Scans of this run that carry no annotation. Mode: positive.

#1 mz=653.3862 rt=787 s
87.044 | 42
97.100 | 31
109.067 | 31
156.984 | 31
184.066 | 33
261.065 | 44
261.231 | 46
265.105 | 32
283.179 | 46
313.271 | 85
315.142 | 35
361.291 | 38
384.140 | 33
399.256 | 35
451.185 | 38
539.973 | 35
573.487 | 46
574.482 | 43
650.516 | 46
651.426 | 43
651.559 | 35
653.390 | 999

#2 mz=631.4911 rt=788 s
95.083 | 30
101.074 | 47
109.025 | 31
110.104 | 38
117.091 | 37
146.049 | 41
177.088 | 33
184.069 | 61
196.045 | 30
267.292 | 52
271.245 | 39
302.201 | 33
319.229 | 62
319.875 | 32
325.170 | 32
369.361 | 49
382.269 | 37
628.592 | 38
628.685 | 32
629.327 | 38
629.580 | 57
631.490 | 999

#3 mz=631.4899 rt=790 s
83.042 | 61
121.066 | 52
139.134 | 57
145.104 | 49
153.098 | 57
159.123 | 56
162.132 | 61
184.073 | 89
197.082 | 89
215.185 | 49
238.075 | 56
251.129 | 58
258.224 | 60
262.245 | 49
323.232 | 50
342.245 | 52
395.410 | 66
616.578 | 68
618.593 | 61
629.434 | 82
629.491 | 65
631.493 | 999

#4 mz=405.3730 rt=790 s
93.069 | 96
95.084 | 111
109.104 | 40
111.080 | 68
123.083 | 49
124.119 | 49
125.002 | 48
127.077 | 39
139.074 | 151
153.091 | 199
165.051 | 55
167.112 | 56
176.985 | 41
181.086 | 45
184.074 | 315
257.238 | 51
279.226 | 57
373.745 | 43
391.248 | 65
403.136 | 61
403.298 | 56
405.375 | 999

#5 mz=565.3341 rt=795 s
81.069 | 38
97.064 | 28
118.879 | 31
137.060 | 35
155.040 | 27
159.123 | 31
184.111 | 27
209.083 | 36
225.081 | 27
281.302 | 34
282.281 | 125
287.111 | 46
307.144 | 26
310.313 | 100
321.202 | 29
379.158 | 33
389.252 | 32
464.388 | 26
518.287 | 29
562.490 | 116
563.320 | 53
565.333 | 999

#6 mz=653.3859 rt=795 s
80.950 | 28
85.105 | 27
115.106 | 32
167.062 | 39
191.034 | 41
243.081 | 29
251.125 | 42
255.112 | 27
331.136 | 30
341.174 | 30
370.367 | 30
419.177 | 34
477.297 | 44
477.356 | 28
479.403 | 37
591.476 | 30
595.673 | 27
615.383 | 30
649.526 | 37
650.458 | 51
651.483 | 41
653.391 | 999

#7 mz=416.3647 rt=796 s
101.064 | 22
115.039 | 19
123.080 | 33
135.079 | 58
150.067 | 198
151.075 | 764
152.080 | 106
153.054 | 51
153.086 | 29
163.114 | 33
164.082 | 29
171.010 | 19
173.099 | 23
177.092 | 48
184.071 | 69
191.108 | 169
205.127 | 53
283.160 | 22
374.316 | 21
397.268 | 19
414.291 | 27
416.366 | 999

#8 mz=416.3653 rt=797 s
122.070 | 22
123.080 | 50
150.067 | 187
151.075 | 809
152.081 | 153
164.086 | 29
176.080 | 19
177.093 | 63
178.093 | 22
184.073 | 31
191.107 | 176
192.096 | 17
416.365 | 999

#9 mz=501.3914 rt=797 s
123.080 | 30
124.054 | 22
138.080 | 19
145.098 | 22
185.062 | 27
191.101 | 26
218.993 | 25
234.079 | 19
251.147 | 20
257.094 | 21
261.184 | 19
264.267 | 122
267.984 | 22
269.137 | 30
298.171 | 27
308.105 | 19
311.226 | 28
312.118 | 22
429.465 | 19
499.256 | 70
499.379 | 114
501.393 | 999

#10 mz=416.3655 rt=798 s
83.084 | 18
93.065 | 14
107.050 | 13
117.069 | 17
122.069 | 14
123.081 | 69
150.068 | 146
151.075 | 652
152.081 | 110
163.075 | 33
177.090 | 37
184.070 | 19
189.092 | 17
190.098 | 15
191.106 | 125
192.108 | 20
263.248 | 16
349.260 | 15
373.312 | 25
414.293 | 20
416.365 | 999

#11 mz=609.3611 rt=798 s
133.087 | 30
137.060 | 29
152.054 | 29
161.129 | 24
172.185 | 24
181.084 | 30
184.076 | 39
243.081 | 21
253.151 | 29
279.087 | 22
282.279 | 34
309.292 | 27
310.323 | 28
312.144 | 26
337.193 | 23
351.255 | 39
432.349 | 25
563.568 | 22
589.467 | 57
590.486 | 42
607.442 | 24
609.359 | 999

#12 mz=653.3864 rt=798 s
83.085 | 23
85.102 | 26
111.082 | 25
155.032 | 33
184.075 | 26
213.124 | 26
220.104 | 24
243.084 | 37
254.141 | 26
272.084 | 26
277.222 | 22
282.275 | 29
315.136 | 41
393.226 | 23
411.729 | 25
615.382 | 29
616.360 | 26
632.634 | 22
650.358 | 22
650.484 | 25
651.340 | 38
653.389 | 999

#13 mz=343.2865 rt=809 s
81.058 | 34
82.071 | 43
86.096 | 78
109.099 | 57
121.060 | 34
122.096 | 31
123.118 | 52
125.000 | 123
143.006 | 34
184.074 | 999
185.076 | 71
186.078 | 61
194.120 | 36
210.086 | 40
236.241 | 169
256.258 | 111
264.269 | 482
265.274 | 36
269.920 | 31
284.303 | 32
295.152 | 34
341.238 | 65

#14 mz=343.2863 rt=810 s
86.073 | 52
86.096 | 112
96.079 | 45
123.118 | 62
125.000 | 128
136.077 | 53
157.087 | 51
181.126 | 50
183.067 | 87
184.075 | 999
185.080 | 128
190.052 | 53
194.194 | 45
236.233 | 170
246.877 | 46
252.900 | 89
258.072 | 46
264.268 | 647
265.275 | 205
273.184 | 58
280.898 | 52
343.287 | 62

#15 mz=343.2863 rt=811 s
82.066 | 48
95.017 | 34
99.042 | 38
108.078 | 42
116.972 | 37
124.115 | 39
124.996 | 36
184.073 | 999
185.077 | 73
209.085 | 36
236.239 | 101
243.017 | 35
243.893 | 33
249.896 | 36
251.902 | 38
255.807 | 45
256.259 | 66
264.268 | 511
265.276 | 150
282.275 | 39
341.159 | 67
341.269 | 45

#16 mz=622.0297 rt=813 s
127.147 | 52
144.002 | 52
149.145 | 56
177.124 | 52
225.939 | 56
228.911 | 56
247.942 | 73
254.926 | 96
270.927 | 60
282.987 | 60
287.946 | 88
290.929 | 61
341.779 | 54
393.972 | 86
431.779 | 60
455.989 | 68
477.994 | 72
501.330 | 52
539.995 | 70
619.414 | 154
620.445 | 57
622.031 | 999

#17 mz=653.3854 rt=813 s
76.053 | 19
97.048 | 23
123.118 | 23
131.085 | 18
151.103 | 19
173.131 | 19
195.215 | 19
205.085 | 23
218.943 | 19
261.165 | 20
308.183 | 20
316.121 | 22
409.435 | 27
498.198 | 19
528.180 | 21
541.261 | 20
554.357 | 19
618.328 | 21
650.457 | 19
651.327 | 19
651.456 | 24
653.387 | 999

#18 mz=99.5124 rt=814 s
79.000 | 254
88.004 | 526
89.002 | 209
97.010 | 999
98.005 | 43

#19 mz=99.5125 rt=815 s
78.999 | 206
79.997 | 249
83.998 | 114
84.996 | 122
88.004 | 403
88.026 | 103
88.083 | 119
89.004 | 219
92.952 | 89
96.984 | 89
97.010 | 999
97.051 | 89
97.099 | 87
98.008 | 295

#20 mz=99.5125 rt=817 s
78.998 | 164
79.998 | 453
88.003 | 999
93.000 | 202
97.010 | 895
98.006 | 857

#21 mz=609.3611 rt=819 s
111.006 | 26
199.059 | 36
266.282 | 34
268.027 | 25
271.116 | 44
281.298 | 39
282.279 | 221
299.309 | 68
309.127 | 44
310.310 | 220
311.322 | 28
319.242 | 31
327.080 | 53
328.343 | 37
439.210 | 42
495.270 | 38
537.267 | 25
551.333 | 65
565.570 | 204
566.568 | 52
607.390 | 83
609.361 | 999

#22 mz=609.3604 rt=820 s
121.064 | 28
170.055 | 33
235.050 | 29
237.108 | 39
281.295 | 45
282.279 | 238
283.283 | 106
299.301 | 38
309.328 | 42
310.312 | 202
327.072 | 40
439.206 | 66
440.210 | 41
495.265 | 85
496.272 | 29
551.326 | 38
565.566 | 187
566.567 | 62
567.566 | 30
606.402 | 39
607.393 | 129
609.362 | 999

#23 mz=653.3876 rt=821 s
135.969 | 29
139.079 | 25
149.135 | 25
181.134 | 33
203.125 | 25
227.124 | 26
235.094 | 26
327.077 | 35
328.091 | 35
383.142 | 36
384.146 | 34
403.197 | 39
487.375 | 25
551.319 | 55
565.498 | 25
575.431 | 27
607.394 | 67
608.382 | 46
609.407 | 35
651.360 | 28
651.500 | 29
653.386 | 999

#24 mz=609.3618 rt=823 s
127.149 | 23
155.033 | 33
282.280 | 170
283.283 | 63
295.152 | 24
299.306 | 50
309.323 | 56
310.310 | 172
311.319 | 28
327.080 | 80
370.352 | 47
383.141 | 65
384.128 | 42
439.202 | 57
495.263 | 50
551.326 | 77
552.330 | 42
565.565 | 138
566.565 | 64
567.575 | 41
607.375 | 57
609.361 | 999

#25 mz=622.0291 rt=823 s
159.117 | 58
184.078 | 165
225.932 | 118
227.930 | 77
229.072 | 67
266.288 | 76
269.929 | 80
285.949 | 122
289.942 | 60
290.936 | 87
352.949 | 78
355.360 | 63
391.969 | 58
413.974 | 120
475.992 | 116
479.000 | 59
539.987 | 87
618.602 | 72
619.399 | 135
619.439 | 85
620.299 | 93
622.029 | 999

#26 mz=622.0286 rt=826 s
118.085 | 40
125.125 | 39
254.921 | 39
255.086 | 37
266.287 | 56
267.279 | 40
331.966 | 45
335.251 | 41
354.370 | 63
393.971 | 58
411.985 | 41
422.234 | 37
453.263 | 36
455.995 | 41
475.996 | 96
540.007 | 120
558.012 | 36
619.405 | 93
619.504 | 55
620.397 | 76
620.444 | 38
622.029 | 999

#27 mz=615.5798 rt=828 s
109.102 | 48
111.116 | 42
123.042 | 36
184.074 | 73
189.007 | 35
223.097 | 40
245.055 | 47
245.081 | 36
245.934 | 40
283.289 | 36
311.320 | 78
326.133 | 58
354.145 | 37
369.348 | 75
410.396 | 43
514.165 | 43
575.412 | 50
587.460 | 43
612.475 | 40
613.295 | 62
613.483 | 44
615.581 | 999

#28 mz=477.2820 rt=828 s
83.084 | 52
97.098 | 30
101.073 | 28
121.101 | 30
125.021 | 30
137.094 | 31
138.910 | 33
139.037 | 29
173.152 | 28
204.994 | 37
223.126 | 27
251.049 | 48
302.980 | 27
331.024 | 28
335.141 | 28
375.141 | 28
377.163 | 27
415.191 | 32
419.261 | 52
432.348 | 27
475.430 | 29
477.282 | 999

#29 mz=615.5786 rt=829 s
95.050 | 30
149.135 | 27
181.079 | 67
184.073 | 33
189.160 | 33
210.928 | 30
229.920 | 28
237.136 | 34
246.911 | 33
247.134 | 45
268.829 | 31
273.129 | 28
284.279 | 66
321.354 | 27
333.289 | 30
369.138 | 32
371.271 | 27
447.120 | 36
470.240 | 27
612.367 | 100
613.302 | 51
615.579 | 999

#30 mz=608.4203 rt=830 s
113.057 | 19
132.102 | 18
133.086 | 18
139.017 | 27
171.052 | 26
227.042 | 22
255.121 | 21
270.995 | 20
282.282 | 45
304.898 | 21
310.315 | 29
329.332 | 20
433.352 | 19
438.992 | 19
558.452 | 17
563.550 | 17
565.588 | 35
577.544 | 18
605.409 | 33
605.532 | 20
606.645 | 28
608.421 | 999

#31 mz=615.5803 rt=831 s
117.068 | 30
135.084 | 35
157.047 | 35
162.029 | 28
184.073 | 75
223.042 | 32
228.911 | 28
267.303 | 37
282.278 | 41
284.122 | 32
322.220 | 27
339.143 | 27
369.354 | 30
408.274 | 27
445.331 | 27
521.217 | 30
557.126 | 31
612.397 | 42
612.473 | 29
613.297 | 27
613.349 | 27
615.579 | 999

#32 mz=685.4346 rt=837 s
82.073 | 36
100.905 | 39
101.059 | 44
109.103 | 40
110.074 | 31
125.001 | 50
184.073 | 144
239.093 | 34
255.123 | 50
321.145 | 35
369.355 | 32
370.360 | 54
411.309 | 40
430.377 | 37
513.261 | 32
658.849 | 41
682.400 | 46
683.369 | 63
683.421 | 44
683.553 | 41
683.628 | 33
685.438 | 999

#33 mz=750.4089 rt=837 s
87.054 | 35
124.999 | 45
146.982 | 56
184.074 | 999
185.080 | 43
219.090 | 53
361.270 | 46
364.257 | 43
369.361 | 39
385.281 | 40
387.203 | 41
473.156 | 34
487.176 | 40
613.568 | 62
693.352 | 133
695.371 | 43
709.381 | 622
710.384 | 354
711.385 | 272
712.382 | 206
746.564 | 79
747.611 | 60

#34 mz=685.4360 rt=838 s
89.058 | 16
125.001 | 16
137.062 | 23
164.089 | 16
184.072 | 107
196.108 | 22
203.123 | 17
249.116 | 15
254.103 | 19
254.255 | 21
284.266 | 16
309.123 | 17
343.082 | 16
369.349 | 25
381.155 | 17
387.211 | 17
533.681 | 16
541.308 | 21
560.556 | 17
682.461 | 26
683.632 | 23
685.434 | 999

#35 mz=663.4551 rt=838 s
109.103 | 222
159.030 | 103
165.093 | 107
175.116 | 105
184.078 | 101
190.994 | 97
251.048 | 161
327.079 | 813
383.142 | 422
384.136 | 109
439.206 | 609
440.217 | 204
441.208 | 151
495.266 | 999
496.272 | 418
551.326 | 416
552.333 | 133
607.403 | 236
608.403 | 254
645.603 | 105
661.452 | 129
663.450 | 848

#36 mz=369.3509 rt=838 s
95.086 | 338
109.101 | 370
123.042 | 405
129.057 | 157
133.014 | 177
133.102 | 153
135.118 | 322
147.120 | 252
157.101 | 173
179.107 | 145
181.088 | 185
183.067 | 153
191.069 | 197
215.177 | 220
289.183 | 208
295.163 | 142
355.067 | 374
356.080 | 193
367.166 | 299
367.211 | 165
367.344 | 358
369.349 | 999

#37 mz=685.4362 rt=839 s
123.114 | 14
141.129 | 15
160.987 | 13
184.073 | 23
187.150 | 13
244.979 | 17
252.160 | 14
277.141 | 15
295.085 | 15
328.078 | 13
337.203 | 13
338.356 | 14
355.226 | 14
369.355 | 17
417.208 | 15
513.545 | 17
589.494 | 15
675.654 | 16
683.432 | 23
683.479 | 16
683.600 | 19
685.438 | 999

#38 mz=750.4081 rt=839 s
87.055 | 72
165.093 | 42
184.074 | 684
185.076 | 92
186.079 | 46
317.046 | 43
331.146 | 47
385.273 | 79
489.180 | 47
613.553 | 65
677.312 | 56
693.349 | 182
694.351 | 75
695.351 | 73
709.385 | 999
710.381 | 578
711.383 | 511
712.386 | 240
713.379 | 55
746.598 | 76
747.581 | 61
747.615 | 104

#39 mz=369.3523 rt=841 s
121.062 | 179
121.100 | 162
122.109 | 238
123.040 | 196
123.084 | 157
135.117 | 306
147.116 | 540
161.135 | 157
169.104 | 170
169.155 | 153
177.061 | 166
183.070 | 170
197.076 | 170
219.142 | 157
243.207 | 298
247.251 | 183
248.986 | 157
268.974 | 225
336.192 | 191
355.072 | 336
367.176 | 429
369.349 | 999

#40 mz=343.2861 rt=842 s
83.088 | 82
86.094 | 110
95.087 | 102
97.102 | 115
113.098 | 122
123.040 | 112
123.119 | 90
124.999 | 311
141.961 | 87
165.054 | 132
170.055 | 105
184.073 | 999
189.075 | 120
236.238 | 97
238.881 | 115
255.120 | 120
256.262 | 172
264.270 | 543
281.903 | 87
282.007 | 85
297.169 | 102
341.134 | 100

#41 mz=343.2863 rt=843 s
80.948 | 84
86.096 | 168
111.115 | 103
125.001 | 311
138.063 | 98
138.134 | 86
177.125 | 146
179.108 | 84
183.943 | 103
184.076 | 999
185.075 | 216
186.079 | 93
210.158 | 110
211.097 | 117
236.236 | 240
239.135 | 91
255.129 | 84
264.269 | 462
280.901 | 84
282.280 | 91
307.232 | 93
341.144 | 89

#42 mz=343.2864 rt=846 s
85.104 | 81
86.097 | 201
95.049 | 86
99.045 | 68
100.082 | 60
119.083 | 119
137.061 | 62
166.066 | 57
184.074 | 999
197.123 | 59
202.869 | 94
220.155 | 67
236.231 | 170
237.250 | 59
264.225 | 60
264.266 | 439
265.268 | 89
280.898 | 79
281.297 | 63
285.126 | 62
299.084 | 78
341.163 | 113

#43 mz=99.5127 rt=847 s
78.999 | 83
79.996 | 173
88.004 | 450
89.004 | 50
97.010 | 999
98.008 | 80

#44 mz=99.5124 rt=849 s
79.000 | 384
80.937 | 52
83.995 | 162
88.005 | 999
89.000 | 167
93.002 | 217
97.010 | 779
97.117 | 118
98.008 | 370

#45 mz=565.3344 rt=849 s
112.118 | 17
123.115 | 33
139.037 | 26
155.019 | 16
185.075 | 16
193.082 | 28
195.100 | 16
214.085 | 16
220.060 | 19
263.123 | 25
281.139 | 22
282.277 | 209
283.283 | 43
295.185 | 16
299.303 | 29
310.312 | 143
328.341 | 32
331.140 | 21
336.188 | 19
507.227 | 16
563.269 | 22
565.333 | 999

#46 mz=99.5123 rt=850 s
78.999 | 120
84.949 | 85
88.005 | 243
89.003 | 136
92.950 | 68
97.010 | 999
98.007 | 158

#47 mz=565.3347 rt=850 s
139.036 | 51
141.092 | 21
153.053 | 22
155.035 | 38
172.031 | 23
184.071 | 27
270.205 | 22
281.139 | 26
282.279 | 168
283.286 | 78
299.306 | 25
310.310 | 347
311.306 | 24
312.320 | 32
337.153 | 25
337.221 | 27
369.344 | 28
375.156 | 25
501.268 | 22
547.542 | 22
561.512 | 21
565.336 | 999

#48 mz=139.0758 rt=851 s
81.033 | 51
97.066 | 93
116.973 | 155
118.966 | 72
121.088 | 46
125.959 | 88
128.963 | 70
139.078 | 999

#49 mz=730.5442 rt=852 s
86.096 | 61
95.085 | 36
124.999 | 31
184.035 | 23
184.074 | 999
185.074 | 49
294.314 | 22
337.276 | 309
338.277 | 122
339.287 | 65
392.294 | 210
393.297 | 54
497.275 | 23
543.496 | 29
587.543 | 77
588.558 | 29
667.483 | 34
668.480 | 25
726.560 | 25
727.574 | 90
728.566 | 94
730.543 | 152

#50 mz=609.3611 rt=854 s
109.096 | 20
137.056 | 18
139.036 | 23
151.142 | 18
155.037 | 17
181.084 | 24
183.063 | 19
184.075 | 33
195.088 | 19
196.072 | 17
197.083 | 26
199.056 | 18
217.074 | 22
221.116 | 17
235.130 | 21
251.134 | 19
255.133 | 18
287.109 | 19
312.252 | 19
379.148 | 23
607.339 | 25
609.362 | 999

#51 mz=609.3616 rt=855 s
100.093 | 15
125.059 | 16
139.073 | 15
157.083 | 17
164.085 | 19
169.089 | 15
181.082 | 23
183.068 | 24
219.869 | 19
227.128 | 22
237.104 | 19
249.117 | 15
261.142 | 16
274.105 | 16
310.307 | 34
312.150 | 15
326.177 | 18
327.148 | 21
435.120 | 16
439.267 | 17
607.377 | 21
609.360 | 999

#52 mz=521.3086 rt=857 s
159.072 | 25
183.065 | 29
184.073 | 49
190.903 | 35
199.001 | 25
207.034 | 29
209.077 | 27
217.083 | 25
223.088 | 23
233.119 | 40
279.152 | 28
290.099 | 24
291.115 | 26
309.137 | 31
335.137 | 24
363.176 | 25
378.662 | 25
465.245 | 31
518.331 | 29
519.267 | 89
519.451 | 37
521.308 | 999

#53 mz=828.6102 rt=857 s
86.096 | 39
125.000 | 82
146.982 | 37
184.074 | 999
185.078 | 36
305.979 | 50
808.585 | 132
809.585 | 69
810.603 | 127
811.607 | 54
812.605 | 33
825.489 | 43
826.592 | 23
828.612 | 31

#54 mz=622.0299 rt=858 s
123.080 | 104
185.143 | 64
186.963 | 65
195.096 | 67
207.097 | 100
236.235 | 90
237.243 | 82
262.259 | 136
264.271 | 335
265.942 | 90
323.156 | 64
478.001 | 100
539.943 | 65
539.998 | 108
579.459 | 71
602.588 | 179
604.602 | 127
619.410 | 309
620.300 | 73
620.384 | 62
620.413 | 104
622.030 | 999

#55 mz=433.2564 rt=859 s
79.053 | 52
83.087 | 66
101.069 | 43
112.121 | 42
125.002 | 57
130.964 | 54
163.013 | 76
163.985 | 44
166.093 | 42
174.989 | 42
181.051 | 47
232.937 | 47
233.084 | 63
249.107 | 44
264.864 | 44
317.167 | 62
335.220 | 47
357.142 | 51
375.261 | 52
403.064 | 43
431.378 | 58
433.258 | 999

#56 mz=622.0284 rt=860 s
152.151 | 79
170.968 | 73
170.993 | 81
229.919 | 162
236.240 | 108
262.253 | 163
264.269 | 214
331.954 | 90
337.161 | 108
455.993 | 104
475.998 | 102
478.354 | 78
540.011 | 120
598.163 | 73
602.593 | 183
604.596 | 102
605.610 | 95
618.434 | 85
619.413 | 185
620.401 | 188
620.499 | 81
622.027 | 999

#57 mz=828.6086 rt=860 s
125.000 | 62
184.074 | 999
185.076 | 68
305.981 | 47
808.584 | 162
809.594 | 77
810.601 | 193
811.602 | 85
812.611 | 41
825.482 | 41
826.493 | 24
826.599 | 44

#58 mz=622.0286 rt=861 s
168.028 | 48
185.969 | 52
221.112 | 46
225.930 | 77
233.157 | 46
236.236 | 180
246.919 | 99
262.252 | 169
264.268 | 254
265.279 | 140
282.280 | 109
373.967 | 67
393.960 | 80
478.977 | 50
540.006 | 92
602.592 | 105
603.602 | 47
604.605 | 172
619.401 | 85
619.560 | 65
620.422 | 60
622.027 | 999

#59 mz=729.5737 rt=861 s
79.054 | 52
95.086 | 39
119.087 | 46
146.981 | 72
184.074 | 999
185.079 | 77
337.276 | 227
338.276 | 80
339.289 | 36
361.273 | 50
362.278 | 57
392.290 | 113
542.493 | 69
543.499 | 106
584.508 | 49
585.510 | 41
587.537 | 55
666.478 | 68
667.488 | 83
725.550 | 59
726.560 | 263
727.568 | 69

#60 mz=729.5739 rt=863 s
86.097 | 97
109.101 | 47
125.001 | 62
146.980 | 75
184.074 | 999
185.077 | 134
337.273 | 291
338.277 | 101
339.291 | 55
361.274 | 78
362.281 | 49
392.297 | 200
542.491 | 82
543.492 | 104
587.540 | 65
666.479 | 53
667.489 | 85
685.429 | 54
725.552 | 114
726.563 | 246
727.561 | 100
729.575 | 96

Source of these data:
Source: Homo sapiens
Instrument: maXis 4G
Preparation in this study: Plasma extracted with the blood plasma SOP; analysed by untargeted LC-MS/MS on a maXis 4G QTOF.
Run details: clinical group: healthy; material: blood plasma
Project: Nobel twin study blood plasma
Tags: blood, serum, twins, NAFLD, Cirrhosis
MassIVE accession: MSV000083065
